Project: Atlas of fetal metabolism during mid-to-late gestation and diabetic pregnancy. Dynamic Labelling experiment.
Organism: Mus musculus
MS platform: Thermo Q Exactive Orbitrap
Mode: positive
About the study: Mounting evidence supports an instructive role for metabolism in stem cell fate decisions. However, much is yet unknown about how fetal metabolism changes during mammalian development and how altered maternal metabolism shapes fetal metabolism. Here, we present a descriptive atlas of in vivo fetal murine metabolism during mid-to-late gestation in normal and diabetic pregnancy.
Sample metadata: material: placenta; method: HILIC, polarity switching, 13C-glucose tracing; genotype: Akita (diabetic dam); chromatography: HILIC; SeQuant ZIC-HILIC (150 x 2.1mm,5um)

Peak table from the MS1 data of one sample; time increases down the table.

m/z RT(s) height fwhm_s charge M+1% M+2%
446.8430 835 3.3e3 24 - - -
415.2094 835 3.2e3 27 - - -
96.0446 835 2.8e3 114 - - -
353.9193 835 2.7e3 37 - - -
382.8750 838 1.0e4 240 - - -
112.1153 838 7.3e3 74 - - -
399.1426 838 5.1e3 240 - - -
317.9411 838 3.8e3 226 - - -
161.1280 841 4.0e3 40 - - -
202.8850 841 3.3e3 23 - - -
153.1017 841 2.6e3 34 - - -
130.1224 841 2.4e3 20 - - -
160.9009 848 3.5e3 173 - - -
120.0554 852 2.4e3 20 - - -
246.9208 855 3.5e3 110 - - -
99.0442 855 3.2e3 223 - - -
172.1690 855 2.8e3 76 - - -
112.1161 858 8.0e3 50 - - -
193.1581 858 3.5e3 167 - - -
126.0545 858 3.4e3 56 - - -
268.1620 862 5.5e3 13 - - -
134.1172 862 4.5e3 20 - - -
171.1200 862 2.7e3 43 - - -
108.0445 862 2.4e3 23 - - -
151.0497 862 2.3e3 33 - - -
404.1732 865 2.2e4 36 1 21 -
146.1647 865 1.4e4 841 - - -
212.1110 865 5.6e3 67 - - -
247.1775 865 4.7e3 13 - - -
300.9272 865 3.8e3 157 - - -
96.0890 865 3.5e3 63 - - -
132.1016 865 3.5e3 160 - - -
314.1779 865 3.0e3 163 - - -
212.1637 865 2.9e3 70 - - -
152.1065 865 2.4e3 20 - - -
189.1412 868 8.6e3 30 - - -
123.5941 868 5.8e3 20 - - -
194.0769 868 4.4e3 16 - - -
186.1848 868 2.9e3 37 - - -
183.1376 868 2.9e3 30 - - -
198.1231 868 2.8e3 117 - - -
113.0960 868 2.6e3 36 - - -
168.1014 868 2.5e3 80 - - -
186.2212 868 2.1e3 23 - - -
144.1127 871 5.1e4 23 - - -
112.0870 871 3.9e4 163 - - -
211.1160 871 1.4e4 23 - - -
400.2213 871 8.7e3 26 - - -
112.0757 871 8.0e3 434 - - -
218.9357 871 5.7e3 220 - - -
122.0711 871 4.9e3 50 - - -
233.0974 871 4.9e3 13 - - -
191.0528 871 4.5e3 525 - - -
212.0610 871 3.4e3 93 - - -
476.8492 871 3.3e3 87 - - -
191.1635 871 3.1e3 37 - - -
240.1525 871 3.1e3 20 - - -
426.8385 871 2.7e3 60 - - -
356.8901 871 2.7e3 33 - - -
209.0592 871 2.6e3 56 - - -
257.1791 875 6.7e4 26 1 4 -
233.1487 875 5.3e4 26 1 12 -
190.1312 875 2.9e4 23 - - -
234.1326 875 2.1e4 30 - - -
215.1382 875 1.5e4 26 - - -
198.1120 875 1.3e4 26 - - -
172.1074 875 1.3e4 23 - - -
131.1176 875 8.0e3 30 - - -
256.1759 875 7.4e3 23 - - -
273.1410 875 7.1e3 26 - - -
254.1690 875 5.8e3 26 - - -
189.1454 875 5.4e3 17 - - -
126.1023 875 4.3e3 50 - - -
216.1220 875 3.4e3 33 - - -
710.0735 875 3.2e3 26 - - -
199.0956 875 3.2e3 97 - - -
202.8850 875 3.1e3 30 - - -
206.0663 875 2.9e3 136 - - -
213.1839 875 2.8e3 143 - - -
111.0917 875 2.7e3 39 - - -
197.1164 875 2.5e3 46 - - -
239.1685 878 7.8e3 26 - - -
151.0862 878 2.8e3 176 - - -
265.1105 881 6.3e3 43 - - -
357.9876 881 2.8e3 107 - - -
264.1581 881 2.4e3 73 - - -
180.1013 884 3.5e3 348 - - -
213.1226 884 3.5e3 352 - - -
332.1840 884 2.7e3 46 - - -
382.8444 884 2.5e3 43 - - -
199.9798 884 2.3e3 20 - - -
318.9375 888 1.3e4 559 - - -
112.1082 888 7.3e3 97 - - -
177.1268 888 3.1e3 46 - - -
432.8857 888 2.9e3 73 - - -
199.1434 888 2.7e3 107 - - -
192.1224 891 3.7e3 17 - - -
195.1374 891 3.1e3 110 - - -
440.8361 891 3.0e3 70 - - -
124.9373 891 2.7e3 30 - - -
120.0555 891 2.6e3 70 - - -
165.0905 891 2.5e3 53 - - -
161.1281 891 2.4e3 27 - - -
252.6636 894 4.2e3 17 - - -
212.1269 894 3.7e3 43 - - -
152.0701 894 2.5e3 70 - - -
339.3434 894 2.4e3 23 - - -
173.1361 898 4.4e3 747 - - -
126.0537 898 3.5e3 83 - - -
215.0155 898 3.0e3 50 - - -
252.1434 898 2.5e3 17 - - -
139.0862 898 2.4e3 17 - - -
98.9843 901 2.5e3 103 - - -
299.2569 905 3.2e3 20 - - -
453.8779 905 2.7e3 60 - - -
249.1840 905 2.6e3 47 - - -
171.1200 905 2.4e3 30 - - -
213.1108 905 2.3e3 23 - - -
276.9398 908 2.5e3 40 - - -
334.9592 908 2.5e3 20 - - -
105.0700 908 2.4e3 17 - - -
294.2048 908 2.2e3 17 - - -
130.1224 908 2.0e3 17 - - -
444.8452 911 4.1e3 398 - - -
253.1785 911 2.6e3 37 - - -
145.0967 911 2.5e3 23 - - -
191.1635 911 2.3e3 23 - - -
572.8244 914 2.9e3 27 - - -
418.8914 914 2.8e3 93 - - -
155.0810 914 2.3e3 20 - - -
166.0858 914 2.2e3 47 - - -
316.1869 918 4.9e3 316 - - -
149.1168 918 3.6e3 120 - - -
111.0917 918 2.4e3 33 - - -
392.2857 918 2.4e3 57 - - -
250.9992 918 2.0e3 17 - - -
388.2523 921 2.8e3 167 - - -
115.9640 921 2.3e3 47 - - -
202.0678 924 7.0e3 313 - - -
193.0015 928 2.4e3 24 - - -
234.0885 931 3.7e3 120 - - -
158.0960 931 2.5e3 50 - - -
154.1221 931 2.2e3 20 - - -
99.0806 931 2.2e3 20 - - -
421.1714 935 4.1e3 467 - - -
209.1532 935 2.8e3 33 - - -
171.1013 938 3.0e3 17 - - -
332.1840 941 2.7e3 50 - - -
112.1081 945 6.2e3 63 - - -
112.1082 945 5.9e3 271 - - -
186.1848 945 2.8e3 50 - - -
153.0654 945 2.8e3 133 - - -
223.0955 945 2.1e3 34 - - -
544.8036 948 3.1e3 103 - - -
279.1004 948 2.4e3 23 - - -
317.9328 948 2.4e3 50 - - -
432.8599 948 2.1e3 33 - - -
161.0786 951 1.9e4 63 - - -
126.0547 951 3.6e3 113 - - -
319.9369 951 2.5e3 36 - - -
103.0867 951 2.5e3 60 - - -
191.1635 951 2.4e3 66 - - -
81.0451 951 2.2e3 30 - - -
156.1096 951 2.2e3 13 - - -
177.1018 955 1.6e4 70 - - -
212.1111 955 5.4e3 57 - - -
439.8390 955 4.3e3 322 - - -
133.0856 958 2.9e3 203 - - -
371.3138 958 2.1e3 53 - - -
152.1066 958 1.9e3 27 - - -
179.1061 961 2.2e3 20 - - -
212.0774 965 7.3e3 328 - - -
634.8286 965 2.7e3 26 - - -
155.0811 965 2.5e3 50 - - -
138.0658 965 2.4e3 63 - - -
212.0737 968 3.3e3 93 - - -
197.1166 968 2.7e3 56 - - -
300.2007 968 2.5e3 33 - - -
454.8130 975 2.5e3 46 - - -
170.0807 975 2.3e3 50 - - -
251.1996 975 2.2e3 40 - - -
102.0131 978 4.5e4 190 - - -
166.0859 978 3.3e3 40 - - -
195.1375 978 3.3e3 132 - - -
187.0960 978 3.2e3 97 - - -
620.7896 978 2.9e3 73 - - -
214.1791 978 2.4e3 30 - - -
87.0443 981 3.3e3 170 - - -
414.8755 981 2.9e3 80 - - -
171.1006 981 2.7e3 20 - - -
299.2569 981 2.6e3 83 - - -
202.1067 984 2.8e3 63 - - -
476.8501 984 2.3e3 30 - - -
100.1122 988 7.5e4 63 1 8 -
320.2169 988 5.5e3 47 - - -
453.8770 988 2.8e3 37 - - -
199.1434 988 2.4e3 70 - - -
126.0660 988 2.3e3 33 - - -
172.1690 991 3.4e3 137 - - -
262.1426 991 2.9e3 56 - - -
154.1222 991 2.8e3 17 - - -
370.1845 991 2.5e3 37 - - -
83.0859 994 9.2e3 73 - - -
454.8543 994 2.8e3 33 - - -
101.0711 994 2.8e3 113 - - -
223.1683 994 2.8e3 63 - - -
432.8863 994 2.6e3 76 - - -
200.1276 994 2.3e3 63 - - -
234.0884 998 3.4e3 73 - - -
440.8364 998 3.1e3 53 - - -
212.1636 998 3.1e3 100 - - -
158.0961 998 2.8e3 33 - - -
264.1583 998 2.6e3 30 - - -
139.0862 998 2.5e3 70 - - -
542.8129 1001 4.7e3 316 - - -
143.0699 1001 3.1e3 190 - - -
175.0000 1001 2.3e3 40 - - -
165.0906 1004 2.7e3 113 - - -
255.0964 1008 5.4e3 47 - - -
112.1088 1008 4.4e3 53 - - -
102.1279 1008 3.0e3 137 - - -
101.0792 1008 2.9e3 30 - - -
652.8392 1008 2.5e3 53 - - -
132.0765 1011 1.3e4 50 - - -
454.8690 1011 5.1e3 482 - - -
171.1200 1011 3.2e3 119 - - -
391.9589 1011 3.0e3 126 - - -
131.0812 1011 2.2e3 56 - - -
113.1154 1014 5.7e4 47 - - -
663.9647 1014 4.1e3 305 - - -
454.8129 1014 3.0e3 27 - - -
300.9278 1014 2.9e3 30 - - -
468.8524 1014 2.8e3 63 - - -
151.0499 1014 2.7e3 73 - - -
98.0714 1018 2.1e3 40 - - -
209.0681 1021 1.6e4 456 - - -
177.1269 1021 3.2e3 209 - - -
138.0658 1021 2.6e3 27 - - -
209.1533 1021 2.5e3 90 - - -
113.0961 1021 2.2e3 40 - - -
97.0762 1021 2.0e3 60 - - -
388.2522 1024 2.8e3 43 - - -
154.1222 1024 2.3e3 40 - - -
347.9645 1028 2.7e3 30 - - -
213.1840 1028 2.7e3 40 - - -
262.1232 1028 2.4e3 60 - - -
85.0651 1028 2.4e3 17 - - -
119.0395 1031 6.2e4 117 - - -
108.0445 1031 3.1e3 109 - - -
253.1787 1031 2.5e3 57 - - -
452.3196 1034 3.2e3 33 - - -
476.8355 1034 3.1e3 17 - - -
198.1231 1034 3.0e3 142 - - -
227.1999 1034 2.9e3 143 - - -
155.0811 1034 2.8e3 56 - - -
452.8788 1041 2.0e4 523 - - -
620.7901 1041 3.5e3 36 - - -
377.9329 1041 2.6e3 17 - - -
274.9585 1041 2.2e3 23 - - -
438.8394 1044 1.7e4 542 - - -
353.9195 1044 6.3e3 396 - - -
212.1269 1044 4.3e3 146 - - -
354.9170 1044 4.0e3 291 - - -
73.0652 1044 2.9e3 169 - - -
259.9635 1044 2.8e3 93 - - -
332.1840 1044 2.6e3 66 - - -
193.0942 1048 6.4e4 519 - - -
212.0606 1048 3.7e3 66 - - -
120.1018 1048 2.5e3 17 - - -
303.9020 1048 2.4e3 26 - - -
160.9664 1051 3.0e3 16 - - -
139.1226 1051 2.7e3 83 - - -
255.2306 1051 2.2e3 36 - - -
96.0446 1051 2.2e3 20 - - -
223.1683 1054 2.7e3 30 - - -
194.1363 1054 2.5e3 50 - - -
128.0816 1058 3.8e3 56 - - -
271.2256 1058 3.0e3 76 - - -
264.1581 1058 2.9e3 43 - - -
102.0131 1061 6.2e4 76 - - -
234.0883 1061 3.6e3 50 - - -
234.0640 1061 3.0e3 30 - - -
316.9115 1061 2.4e3 36 - - -
119.0395 1064 6.7e4 36 - - -
356.8903 1064 4.4e3 242 - - -
110.0965 1064 3.1e3 112 - - -
110.1045 1064 3.0e3 142 - - -
354.2087 1064 2.9e3 113 - - -
99.0806 1064 2.8e3 123 - - -
432.8863 1064 2.8e3 66 - - -
406.2205 1064 2.7e3 23 - - -
156.1096 1064 2.2e3 36 - - -
138.0658 1068 2.4e3 20 - - -
193.1581 1071 3.1e3 123 - - -
476.8502 1071 2.6e3 20 - - -
376.8991 1074 6.2e3 239 - - -
354.9082 1074 3.6e3 46 - - -
226.9036 1074 2.8e3 40 - - -
215.0760 1074 2.6e3 30 - - -
234.0885 1078 3.7e3 56 - - -
290.9168 1078 3.4e3 119 - - -
262.1427 1078 3.1e3 30 - - -
136.1117 1078 2.1e3 13 - - -
212.1080 1081 1.2e4 319 - - -
153.0654 1081 3.1e3 63 - - -
253.1788 1081 2.6e3 36 - - -
202.1067 1087 2.5e3 23 - - -
388.2523 1087 2.4e3 30 - - -
160.9664 1087 2.3e3 46 - - -
183.1376 1091 3.8e3 335 - - -
171.1008 1091 3.2e3 123 - - -
115.0865 1091 2.9e3 23 - - -
240.9176 1094 3.2e3 16 - - -
159.0760 1094 2.7e3 46 - - -
172.1690 1094 2.3e3 30 - - -
229.1428 1097 2.4e3 40 - - -
391.9590 1097 2.4e3 53 - - -
213.1113 1097 2.2e3 39 - - -
102.0131 1100 6.9e4 66 - - -
212.0806 1100 1.1e4 33 - - -
240.1698 1100 3.9e3 326 - - -
129.1271 1100 3.3e3 169 - - -
187.0960 1100 3.2e3 109 - - -
152.0701 1100 2.9e3 53 - - -
569.9537 1100 2.7e3 66 - - -
352.9698 1100 2.3e3 30 - - -
212.1139 1104 4.1e3 162 - - -
137.0650 1104 3.0e3 16 - - -
101.0791 1104 2.7e3 36 - - -
191.1635 1104 2.4e3 33 - - -
154.0439 1107 4.8e3 756 - - -
314.1779 1107 3.0e3 136 - - -
194.0976 1110 6.4e3 495 - - -
157.1695 1110 3.3e3 37 - - -
236.0806 1110 3.3e3 288 - - -
594.8059 1110 2.9e3 53 - - -
299.2568 1110 2.8e3 99 - - -
200.1275 1110 2.5e3 50 - - -
112.1161 1114 4.1e3 37 - - -
96.0639 1114 3.1e3 37 - - -
212.1636 1114 2.9e3 46 - - -
186.1848 1114 2.7e3 53 - - -
438.8822 1117 5.2e3 307 - - -
379.8985 1117 4.0e3 291 - - -
234.0640 1117 3.2e3 37 - - -
227.2000 1117 2.8e3 43 - - -
105.0699 1117 2.4e3 53 - - -
111.0917 1120 2.7e3 37 - - -
103.0867 1124 3.1e3 30 - - -
159.0759 1124 2.7e3 69 - - -
388.2523 1124 2.7e3 27 - - -
198.0156 1124 2.3e3 30 - - -
188.1278 1127 3.5e3 309 - - -
555.8128 1127 2.9e3 46 - - -
140.1066 1127 2.9e3 46 - - -
172.1690 1127 2.7e3 33 - - -
658.7854 1127 2.4e3 23 - - -
99.0806 1130 2.4e3 56 - - -
213.1100 1130 2.3e3 27 - - -
375.9358 1134 1.8e4 463 - - -
786.7794 1134 3.4e3 346 - - -
118.0684 1137 3.5e3 342 - - -
252.1433 1137 2.3e3 33 - - -
108.0444 1140 2.9e3 33 - - -
139.0862 1140 2.7e3 82 - - -
121.9660 1140 2.7e3 79 - - -
130.0318 1140 2.6e3 46 - - -
378.8989 1144 2.2e4 402 - - -
390.8757 1144 1.0e4 409 - - -
373.9437 1144 3.8e3 171 - - -
209.0593 1144 3.5e3 265 - - -
353.9328 1144 3.3e3 43 - - -
197.1165 1144 3.3e3 82 - - -
471.8812 1144 3.0e3 30 - - -
687.9234 1144 2.9e3 82 - - -
133.0968 1144 2.9e3 36 - - -
634.8288 1144 2.7e3 59 - - -
133.0856 1144 2.7e3 40 - - -
371.3141 1144 2.2e3 33 - - -
166.1070 1147 5.1e3 885 - - -
496.8679 1147 5.1e3 459 - - -
334.9594 1147 4.8e3 373 - - -
195.9822 1147 3.5e3 119 - - -
169.0966 1147 3.0e3 36 - - -
166.0858 1147 2.7e3 59 - - -
291.1690 1147 2.7e3 26 - - -
221.0163 1150 1.2e4 386 - - -
317.9412 1150 4.0e3 96 - - -
149.1168 1150 3.8e3 385 - - -
87.0443 1150 3.8e3 349 - - -
414.8755 1150 3.8e3 79 - - -
347.9645 1150 3.5e3 59 - - -
262.1427 1150 3.3e3 112 - - -
432.8865 1150 2.7e3 39 - - -
130.1224 1150 2.7e3 36 - - -
468.8523 1150 2.6e3 112 - - -
300.2005 1150 2.1e3 23 - - -
352.9199 1153 4.3e4 452 - - -
335.9433 1153 6.3e3 392 - - -
235.9637 1153 5.8e3 266 - - -
